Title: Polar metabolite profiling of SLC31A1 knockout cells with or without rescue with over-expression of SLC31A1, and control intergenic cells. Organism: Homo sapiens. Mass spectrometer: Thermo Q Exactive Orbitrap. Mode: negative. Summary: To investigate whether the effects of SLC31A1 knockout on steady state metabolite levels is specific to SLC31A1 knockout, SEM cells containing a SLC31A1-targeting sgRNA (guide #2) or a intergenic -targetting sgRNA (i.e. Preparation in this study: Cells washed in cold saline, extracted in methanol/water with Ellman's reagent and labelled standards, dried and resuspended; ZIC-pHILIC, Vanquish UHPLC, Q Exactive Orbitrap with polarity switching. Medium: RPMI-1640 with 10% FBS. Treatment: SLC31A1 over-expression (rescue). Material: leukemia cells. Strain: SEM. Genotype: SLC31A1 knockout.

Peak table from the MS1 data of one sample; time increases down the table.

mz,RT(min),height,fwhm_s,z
76.970,0.08,2.3e6,94,-
157.052,0.13,3.7e6,6,-
130.041,0.13,3.5e6,6,-
131.036,0.13,3.4e6,6,-
133.052,0.13,3.1e6,6,-
148.052,0.13,3.0e6,6,-
121.052,0.13,3.0e6,6,-
159.068,0.13,2.7e6,6,-
163.063,0.13,2.6e6,6,-
134.036,0.13,2.4e6,6,-
175.063,0.13,2.4e6,6,-
118.041,0.13,2.2e6,6,-
122.036,0.13,2.1e6,6,-
120.057,0.13,2.0e6,6,-
147.068,0.13,2.0e6,6,-
186.079,0.13,1.8e6,6,-
189.078,0.13,1.8e6,6,-
198.079,0.13,1.8e6,6,-
136.052,0.13,1.7e6,6,-
210.079,0.13,1.7e6,6,-
172.063,0.13,1.6e6,6,-
162.067,0.13,1.6e6,6,-
150.067,0.13,1.5e6,6,-
232.925,0.13,1.5e6,3,-
144.057,0.13,1.4e6,6,-
187.063,0.13,1.4e6,6,-
216.089,0.13,1.3e6,6,-
160.052,0.13,1.3e6,6,-
202.074,0.13,1.3e6,6,-
177.078,0.13,1.2e6,6,-
214.074,0.13,1.2e6,6,-
228.089,0.13,1.2e6,3,-
154.948,0.13,1.2e6,6,-
201.078,0.13,1.2e6,6,-
161.047,0.13,1.2e6,6,-
173.083,0.13,1.1e6,6,-
185.083,0.13,1.1e6,6,-
105.046,0.13,1.1e6,6,-
146.073,0.13,1.1e6,6,-
255.100,0.13,1.1e6,3,-
225.090,0.13,1.0e6,3,-
173.047,0.13,1.0e6,6,-
119.025,0.13,9.8e5,6,-
146.036,0.13,9.5e5,6,-
184.063,0.13,9.5e5,6,-
183.068,0.13,9.5e5,6,-
196.063,0.13,9.3e5,6,-
212.094,0.13,9.1e5,6,-
133.041,0.13,8.6e5,6,-
116.026,0.13,8.6e5,6,-
174.067,0.13,8.5e5,6,-
121.041,0.13,8.4e5,6,-
237.090,0.13,8.2e5,3,-
241.085,0.13,8.1e5,3,-
156.057,0.13,7.8e5,6,-
116.934,0.13,7.7e5,7,-
223.074,0.13,7.5e5,3,-
149.047,0.13,7.5e5,6,-
242.105,0.13,7.3e5,3,-
243.100,0.13,7.2e5,3,-
226.074,0.13,7.1e5,3,-
135.068,0.13,7.0e5,6,-
239.105,0.13,7.0e5,3,-
164.047,0.13,6.7e5,6,-
230.105,0.13,6.7e5,4,-
251.105,0.13,6.6e5,3,-
190.074,0.13,6.6e5,6,-
108.020,0.13,6.5e5,6,-
182.047,0.13,6.5e5,6,-
240.089,0.13,6.3e5,3,-
200.058,0.13,6.3e5,6,-
224.094,0.13,6.2e5,3,-
179.057,0.13,6.0e5,6,-
160.063,0.13,5.9e5,6,-
267.100,0.13,5.9e5,3,-
194.940,0.13,5.7e5,6,-
257.116,0.13,5.7e5,4,-
166.062,0.13,5.7e5,6,-
229.084,0.13,5.6e5,3,-
135.057,0.13,5.5e5,6,-
269.116,0.13,5.5e5,4,-
158.036,0.13,5.4e5,6,-
108.057,0.13,5.4e5,6,-
188.058,0.13,5.4e5,4,-
138.067,0.13,5.1e5,6,-
244.084,0.13,5.1e5,3,-
232.084,0.13,5.0e5,3,-
161.083,0.13,4.9e5,4,-
253.085,0.13,4.9e5,3,-
191.058,0.13,4.9e5,6,-
282.111,0.13,4.8e5,4,-
249.090,0.13,4.7e5,4,-
292.892,0.13,4.7e5,3,-
227.105,0.13,4.7e5,4,-
258.100,0.13,4.6e5,3,-
185.047,0.13,4.5e5,6,-
252.100,0.13,4.5e5,3,-
281.116,0.13,4.5e5,4,-
152.047,0.13,4.5e5,4,-
294.111,0.13,4.5e5,3,-
278.116,0.13,4.3e5,4,-
193.073,0.13,4.3e5,4,-
227.069,0.13,4.2e5,4,-
151.051,0.13,4.2e5,6,-
253.121,0.13,4.2e5,4,-
266.116,0.13,4.1e5,4,-
150.031,0.13,4.0e5,6,-
271.095,0.13,4.0e5,3,-
246.100,0.13,4.0e5,4,-
254.105,0.13,3.9e5,4,-
164.083,0.13,3.8e5,6,-
264.101,0.13,3.8e5,4,-
218.069,0.13,3.8e5,4,-
268.096,0.13,3.7e5,4,-
254.116,0.13,3.7e5,4,-
212.058,0.13,3.7e5,4,-
230.069,0.13,3.6e5,4,-
231.089,0.13,3.6e5,4,-
259.095,0.13,3.6e5,4,-
276.101,0.13,3.6e5,4,-
125.036,0.13,3.6e5,6,-
296.127,0.13,3.6e5,4,-
159.031,0.13,3.5e5,6,-
226.110,0.13,3.5e5,3,-
134.073,0.13,3.5e5,6,-
280.096,0.13,3.4e5,4,-
308.127,0.13,3.3e5,4,-
256.096,0.13,3.2e5,4,-
238.085,0.13,3.1e5,4,-
273.111,0.13,3.1e5,4,-
114.936,0.15,1.3e6,18,-
130.931,0.18,5.6e5,100,-
105.936,0.18,3.3e5,89,-
116.934,0.25,3.7e5,39,-
138.020,0.28,1.3e6,10,-
145.052,0.33,3.8e6,6,-
121.052,0.33,3.7e6,6,-
171.068,0.33,3.4e6,6,-
172.958,0.33,3.2e6,6,-
109.041,0.33,3.0e6,9,-
163.063,0.33,2.8e6,6,-
148.052,0.33,2.7e6,6,-
157.052,0.33,2.5e6,6,-
131.036,0.33,2.1e6,6,-
130.041,0.33,2.0e6,6,-
159.068,0.33,1.9e6,6,-
134.036,0.33,1.8e6,6,-
175.063,0.33,1.7e6,6,-
136.052,0.33,1.7e6,6,-
133.052,0.33,1.7e6,6,-
232.925,0.33,1.6e6,3,-
122.036,0.33,1.5e6,6,-
118.041,0.33,1.5e6,6,-
147.068,0.33,1.5e6,6,-
189.078,0.33,1.4e6,6,-
120.057,0.33,1.4e6,9,-
198.079,0.33,1.3e6,6,-
186.079,0.33,1.3e6,6,-
162.067,0.33,1.2e6,6,-
150.067,0.33,1.2e6,6,-
202.074,0.33,1.1e6,6,-
82.041,0.33,1.1e6,9,-
187.063,0.33,1.0e6,6,-
173.083,0.33,1.0e6,6,-
177.078,0.33,9.7e5,6,-
210.079,0.33,9.6e5,6,-
108.020,0.33,9.5e5,6,-
144.057,0.33,9.5e5,6,-
172.063,0.33,9.3e5,6,-
200.094,0.33,9.1e5,6,-
91.030,0.33,8.5e5,94,-
160.052,0.33,8.0e5,6,-
146.073,0.33,8.0e5,6,-
225.090,0.33,8.0e5,3,-
216.089,0.33,7.6e5,6,-
183.068,0.33,7.2e5,6,-
161.047,0.33,7.1e5,6,-
184.063,0.33,7.1e5,6,-
201.078,0.33,6.9e5,6,-
214.074,0.33,6.9e5,7,-
228.089,0.33,6.9e5,3,-
173.047,0.33,6.7e5,6,-
185.083,0.33,6.7e5,6,-
160.063,0.33,6.6e5,6,-
92.026,0.33,6.2e5,9,-
135.068,0.33,6.2e5,6,-
121.041,0.33,6.1e5,6,-
212.094,0.33,5.5e5,6,-
81.046,0.33,5.4e5,94,-
196.063,0.33,5.4e5,6,-
237.090,0.33,5.3e5,3,-
179.057,0.33,5.2e5,6,-
174.067,0.33,5.1e5,6,-
158.047,0.33,5.1e5,6,-
138.067,0.33,5.0e5,6,-
255.100,0.33,4.9e5,3,-
194.940,0.33,4.9e5,6,-
190.074,0.33,4.8e5,6,-
191.094,0.33,4.7e5,7,-
116.026,0.33,4.7e5,6,-
